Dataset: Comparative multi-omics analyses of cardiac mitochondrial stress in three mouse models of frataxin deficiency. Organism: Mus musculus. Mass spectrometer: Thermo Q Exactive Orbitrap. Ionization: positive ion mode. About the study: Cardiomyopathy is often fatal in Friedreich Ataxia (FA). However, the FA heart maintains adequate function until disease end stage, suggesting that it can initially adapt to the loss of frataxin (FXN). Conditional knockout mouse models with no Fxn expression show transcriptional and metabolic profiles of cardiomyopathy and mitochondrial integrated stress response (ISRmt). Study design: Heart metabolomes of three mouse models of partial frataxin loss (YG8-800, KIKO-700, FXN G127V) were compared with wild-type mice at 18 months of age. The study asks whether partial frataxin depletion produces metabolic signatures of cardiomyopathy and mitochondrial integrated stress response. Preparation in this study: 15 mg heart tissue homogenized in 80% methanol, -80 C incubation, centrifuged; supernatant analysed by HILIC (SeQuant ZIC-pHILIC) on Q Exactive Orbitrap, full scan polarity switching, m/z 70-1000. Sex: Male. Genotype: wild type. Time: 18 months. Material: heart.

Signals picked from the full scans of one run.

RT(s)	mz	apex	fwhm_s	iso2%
329	383.054	3.5e4	14	-
329	432.055	3.5e4	6	-
329	394.095	3.2e4	27	-
331	137.059	3.8e5	26	-
331	139.050	2.7e5	18	-
331	180.102	9.5e4	20	-
331	352.092	8.7e4	21	-
331	157.134	7.5e4	94	-
331	141.113	5.0e4	17	-
331	182.191	4.9e4	11	-
331	426.027	4.9e4	23	-
331	280.090	4.7e4	11	-
331	408.053	4.7e4	19	-
331	429.002	3.9e4	23	-
331	346.043	3.5e4	11	-
331	178.108	3.3e4	17	-
331	142.948	2.7e4	9	-
332	146.165	3.0e5	25	-
332	158.165	2.3e5	26	-
332	246.170	9.0e4	17	-
332	301.138	6.8e4	13	-
332	121.974	3.4e4	9	-
332	201.123	2.7e4	53	-
333	215.223	1.2e5	35	-
333	388.054	7.1e4	28	-
333	214.144	5.5e4	13	-
333	317.132	3.9e4	7	-
333	256.118	3.8e4	9	-
333	165.925	3.4e4	16	-
333	200.144	3.2e4	23	-
334	117.139	1.7e5	14	-
334	206.102	1.5e5	29	-
334	181.142	4.7e4	38	-
334	106.086	3.0e4	32	-
334	353.069	2.9e4	12	-
334	373.078	2.7e4	24	-
336	248.170	2.1e5	154	-
336	212.059	1.4e5	13	-
336	136.067	1.2e5	17	-
336	122.547	1.2e5	9	-
336	257.113	5.8e4	15	-
336	153.102	4.1e4	38	-
336	148.060	4.0e4	23	-
336	550.629	2.7e4	39	-
337	346.222	4.1e4	11	-
337	234.041	3.4e4	6	-
337	308.279	3.3e4	50	-
337	117.114	3.2e4	9	-
337	153.090	3.1e4	21	-
338	176.139	1.5e5	19	-
338	326.207	1.2e5	45	-
338	136.058	8.4e4	15	-
338	188.092	8.4e4	24	-
338	290.196	8.3e4	15	-
338	196.097	6.1e4	18	-
338	220.064	4.6e4	10	-
338	163.087	3.0e4	59	-
338	332.149	2.7e4	25	-
339	236.165	4.0e5	23	-
339	180.138	3.5e5	47	-
339	298.186	1.5e5	9	-
339	252.108	1.3e5	14	-
339	275.110	1.3e5	13	-
339	192.102	1.1e5	28	-
339	136.068	1.1e5	16	-
339	270.155	1.0e5	11	-
339	253.128	6.7e4	13	-
339	268.998	6.2e4	15	-
339	136.069	4.7e4	9	-
339	142.050	3.4e4	37	-
339	157.109	3.3e4	36	-
339	162.076	3.2e4	21	-
339	192.138	3.1e4	40	-
339	153.077	3.0e4	51	-
339	186.113	2.7e4	30	-
341	298.162	2.8e4	14	-
341	169.134	2.8e4	47	-
342	170.118	3.3e4	28	-
343	89.115	3.6e4	46	-
345	114.061	1.2e5	10	-
345	274.165	1.2e5	17	-
345	114.061	4.7e4	29	-
346	162.113	3.3e4	32	-
346	188.128	3.1e4	87	-
347	115.063	2.7e5	17	-
347	114.070	1.5e5	16	-
347	196.064	1.2e5	21	-
347	114.072	8.4e4	12	-
347	228.122	5.6e4	14	-
347	224.165	4.2e4	39	-
347	223.009	3.5e4	26	-
348	152.022	1.5e5	17	-
348	271.093	8.2e4	16	-
348	74.071	3.4e4	17	-
348	148.043	3.0e4	13	-
350	128.953	1.5e5	35	-
350	177.075	1.4e5	16	-
350	249.107	1.3e5	14	-
350	253.061	6.3e4	16	-
350	86.071	4.8e4	14	-
350	100.039	4.7e4	38	-
350	293.075	3.4e4	14	-
352	130.123	5.4e4	38	-
352	254.996	2.9e4	22	-
354	166.073	7.2e4	16	-
354	247.004	7.0e4	27	-
354	198.011	5.7e4	38	-
354	179.995	5.4e4	26	-
354	238.987	4.1e4	28	-
354	197.961	3.0e4	21	-
354	155.045	3.0e4	45	-
355	262.982	1.0e5	27	-
355	248.164	3.5e4	89	-
355	224.980	3.2e4	18	-
355	191.082	3.1e4	31	-
355	140.070	3.0e4	14	-
355	197.009	3.0e4	21	-
355	220.971	2.7e4	30	-
356	114.063	9.3e4	6	-
356	235.129	4.9e4	15	-
356	218.122	4.7e4	13	-
356	83.063	3.8e4	19	-
356	297.007	3.8e4	27	-
356	259.190	2.8e4	23	-
358	206.028	1.1e5	45	-
358	193.002	5.6e4	49	-
358	304.008	4.0e4	27	-
358	379.994	3.4e4	22	-
359	182.081	4.6e4	30	-
359	233.197	4.5e4	14	-
359	128.046	3.2e4	52	-
360	208.097	8.7e4	17	-
360	204.995	5.0e4	29	-
360	140.034	4.4e4	35	-
360	209.052	4.3e4	30	-
360	174.076	4.3e4	33	-
360	242.053	4.0e4	37	-
360	212.074	3.9e4	14	-
360	181.020	3.3e4	36	-
360	146.060	3.0e4	40	-
361	146.111	9.9e4	8	-
361	231.142	6.8e4	14	-
361	146.110	4.3e4	15	-
361	163.075	3.5e4	43	-
361	140.071	3.4e4	15	-
361	141.102	3.3e4	42	-
361	118.123	2.7e4	33	-
363	240.120	2.7e5	15	-
363	219.137	1.3e5	14	-
363	406.053	4.9e4	16	-
363	390.076	4.0e4	16	-
363	119.060	3.9e4	47	-
363	145.134	3.7e4	51	-
363	609.095	3.2e4	10	-
363	207.159	3.2e4	27	-
363	227.061	3.1e4	59	-
363	374.018	2.7e4	10	-
364	289.041	1.6e5	16	-
364	159.065	1.0e5	14	-
364	270.170	7.3e4	15	-
364	85.028	7.1e4	13	-
364	366.214	5.4e4	19	-
364	224.088	5.2e4	31	-
364	267.058	4.4e4	14	-
364	425.048	4.4e4	18	-
364	129.139	3.4e4	11	-
364	447.029	3.1e4	16	-
364	349.049	2.7e4	10	-
365	87.044	9.9e4	18	-
365	568.120	5.9e4	13	-
365	182.026	4.4e4	37	-
365	585.052	3.2e4	13	-
365	593.118	3.1e4	11	-
365	311.022	2.9e4	8	-
366	368.094	1.1e5	18	-
366	146.112	1.0e5	14	-
366	343.045	9.0e4	18	-
366	170.096	8.1e4	29	-
366	180.099	7.0e4	14	-
366	146.125	3.9e4	13	-
366	188.035	3.5e4	8	-
366	309.227	2.9e4	49	-
366	182.093	2.8e4	28	-
368	327.067	1.3e5	18	-
368	196.108	8.8e4	13	-
368	146.122	7.9e4	15	-
368	117.102	7.4e4	78	-
368	771.162	6.3e4	10	-
368	70.064	4.4e4	15	-
368	156.077	4.4e4	49	-
369	384.071	2.7e5	18	-
369	325.017	1.3e5	18	-
369	148.122	6.8e4	17	-
369	612.070	5.7e4	13	-
369	587.114	5.7e4	10	-
369	113.035	5.4e4	19	-
369	199.108	4.6e4	23	-
369	189.123	4.1e4	14	-
369	563.070	3.4e4	13	-
369	175.119	3.3e4	14	-
369	611.184	3.1e4	35	-
370	263.136	1.6e5	15	-
370	294.227	6.4e4	50	-
370	387.046	5.8e4	20	-
370	215.139	4.5e4	16	-
370	360.027	4.0e4	16	-
370	162.128	3.6e4	18	-
370	571.136	3.5e4	11	-
370	213.004	2.8e4	10	-
371	374.265	9.3e4	11	-
371	386.264	6.6e4	9	-
371	685.203	5.3e4	50	-
371	357.213	4.9e4	9	-
371	446.286	4.8e4	9	-
371	263.031	4.3e4	16	-
371	152.057	3.6e4	80	-
371	179.054	3.0e4	42	-
373	469.302	2.2e5	10	-
373	242.152	9.8e4	16	-
373	199.001	7.4e4	52	-
373	316.187	5.7e4	19	-
373	369.096	3.7e4	15	-
374	232.049	2.7e5	13	-
374	175.045	1.5e5	13	-
374	229.133	1.1e5	15	-
374	134.060	9.6e4	19	-
374	207.081	7.3e4	36	-
374	150.091	4.6e4	60	-
374	210.112	2.9e4	22	-
375	142.086	1.5e5	21	-
375	216.072	1.3e5	13	-
375	70.065	1.3e5	14	-
375	191.023	1.1e5	11	-
375	368.149	7.2e4	13	-
375	164.136	4.9e4	71	-
375	239.128	4.9e4	65	-
375	138.091	4.2e4	68	-
375	192.087	2.8e4	9	-
377	318.191	3.7e5	15	-
377	72.080	1.1e5	11	-
377	243.161	7.5e4	6	-
377	352.171	6.5e4	5	-
377	292.163	6.0e4	8	-
377	215.158	4.7e4	88	-
377	434.195	4.5e4	10	-
377	327.122	4.2e4	6	-
377	161.092	3.3e4	18	-
378	267.111	1.4e5	15	-
378	182.104	1.2e5	20	-
378	140.045	3.9e4	5	-
379	229.170	3.5e5	16	-
379	229.136	2.0e5	15	-
379	138.103	5.5e4	24	-
379	166.123	5.3e4	42	-
379	225.196	4.2e4	45	-
379	125.083	4.0e4	8	-
379	225.090	3.5e4	6	-
379	107.070	3.3e4	44	-
380	82.053	3.8e5	43	-
380	229.177	9.3e4	19	-
380	229.248	5.6e4	15	-
380	297.007	3.7e4	13	-
380	246.134	3.0e4	14	-
382	137.038	4.9e4	6	-
382	111.092	4.7e4	32	-
382	189.066	3.5e4	8	-
382	240.109	3.0e4	11	-
382	206.117	2.9e4	16	-
383	279.069	1.5e5	14	-
383	273.084	1.5e5	11	-
383	286.176	4.7e4	23	-
383	832.240	4.6e4	38	-
383	182.190	3.1e4	24	-
384	138.043	2.7e5	17	-
384	181.010	2.4e5	17	-
384	178.072	2.3e5	18	-
384	200.128	1.9e5	31	-
384	235.014	9.1e4	13	-
384	317.017	6.3e4	15	-
384	172.097	5.3e4	36	-
384	202.992	4.9e4	14	-
384	374.027	4.8e4	10	-
384	83.057	4.0e4	14	-
384	191.082	3.9e4	23	-
384	114.128	3.9e4	17	-
384	279.159	3.6e4	33	-
384	119.035	3.5e4	17	-
384	244.006	3.5e4	15	-
384	174.113	2.8e4	15	-
384	277.201	2.8e4	34	-
385	371.052	9.2e4	10	-
385	279.015	8.1e4	14	-
385	196.064	7.8e4	13	-
385	160.025	6.8e4	17	-
385	154.072	6.6e4	17	-
385	192.105	5.5e4	14	-
385	246.087	4.8e4	21	-
385	218.045	4.7e4	19	-
385	319.991	3.7e4	13	-
385	122.060	3.6e4	28	-
385	282.043	3.3e4	13	-
385	153.077	2.9e4	23	-
385	186.113	2.8e4	33	-
387	276.040	3.4e5	17	-
387	137.050	1.1e5	10	-
387	298.022	6.8e4	17	-
387	227.081	5.6e4	23	-
387	140.082	5.6e4	84	-
387	127.123	4.9e4	13	-
387	231.084	4.9e4	10	-
387	149.540	4.0e4	10	-
387	209.102	3.6e4	10	-
387	156.102	3.5e4	37	-
387	160.062	3.3e4	17	-
387	75.100	3.0e4	12	-
387	245.054	3.0e4	18	-
387	373.322	2.9e4	28	-
387	347.008	2.8e4	5	-
387	834.239	2.8e4	31	-
387	311.040	2.7e4	11	-
388	295.046	1.9e5	14	-
388	137.041	1.4e5	14	-
388	271.002	6.0e4	14	-
388	211.097	5.0e4	61	-
388	159.021	3.7e4	5	-
388	259.190	3.0e4	10	-
388	207.018	2.8e4	14	-
389	121.040	1.3e5	13	-
389	137.053	8.9e4	10	-
389	111.537	8.4e4	12	-
389	205.060	8.2e4	22	-
389	165.114	8.1e4	28	-
389	200.045	7.1e4	19	-
389	121.072	5.5e4	14	-
389	101.107	4.4e4	24	-
389	183.073	4.3e4	21	-
389	125.090	4.2e4	31	-
389	112.087	4.2e4	24	-
389	130.543	4.0e4	10	-
389	158.190	2.7e4	17	-
390	195.099	1.8e5	14	-
390	122.554	6.1e4	12	-
390	83.058	4.0e4	23	-
390	132.050	3.8e4	12	-
390	292.972	3.1e4	15	-
392	181.039	1.3e5	14	-
392	139.098	9.1e4	17	-
392	205.040	5.9e4	23	-
392	189.062	3.5e4	18	-
392	204.027	3.3e4	19	-
392	263.095	3.2e4	13	-
393	225.084	3.6e5	24	-
393	219.040	3.4e5	21	-
393	178.086	2.4e5	15	-
393	244.035	1.9e5	22	-
393	159.008	1.1e5	22	-
393	217.016	9.7e4	26	-
393	203.009	7.5e4	22	-
393	165.062	5.4e4	21	-
393	263.041	4.6e4	17	-
393	228.058	4.2e4	22	-
393	108.081	3.4e4	39	-
393	202.079	3.2e4	14	-
393	94.045	3.2e4	10	-
393	113.051	2.8e4	9	-
394	244.089	2.5e5	21	-
394	236.022	1.8e5	22	-
394	247.064	6.4e4	21	-
394	194.996	4.1e4	19	-
394	206.037	4.0e4	12	-
394	196.993	2.9e4	19	-
396	260.067	2.1e5	19	-
396	238.019	6.0e4	21	-
396	144.094	5.9e4	10	-
396	98.071	4.1e4	17	-
396	273.167	3.1e4	22	-
396	222.016	2.8e4	18	-
396	123.092	2.8e4	37	-
397	242.064	6.8e4	18	-
397	239.051	5.5e4	22	-
397	260.056	4.6e4	21	-
397	157.109	4.3e4	34	-
397	406.164	3.3e4	8	-
397	224.979	2.9e4	12	-
397	202.108	2.9e4	46	-
397	208.133	2.7e4	33	-
398	220.045	8.5e4	22	-
398	89.071	6.0e4	88	-
398	143.030	3.3e4	18	-
398	147.092	2.8e4	22	-
400	180.045	2.6e5	56	-
400	241.011	6.9e4	24	-
400	225.034	6.5e4	12	-
400	265.139	6.5e4	19	-
400	182.058	5.1e4	10	-
400	140.071	4.9e4	27	-
400	206.048	4.0e4	12	-
400	258.025	3.9e4	23	-
400	222.043	3.8e4	29	-
400	80.948	3.2e4	20	-
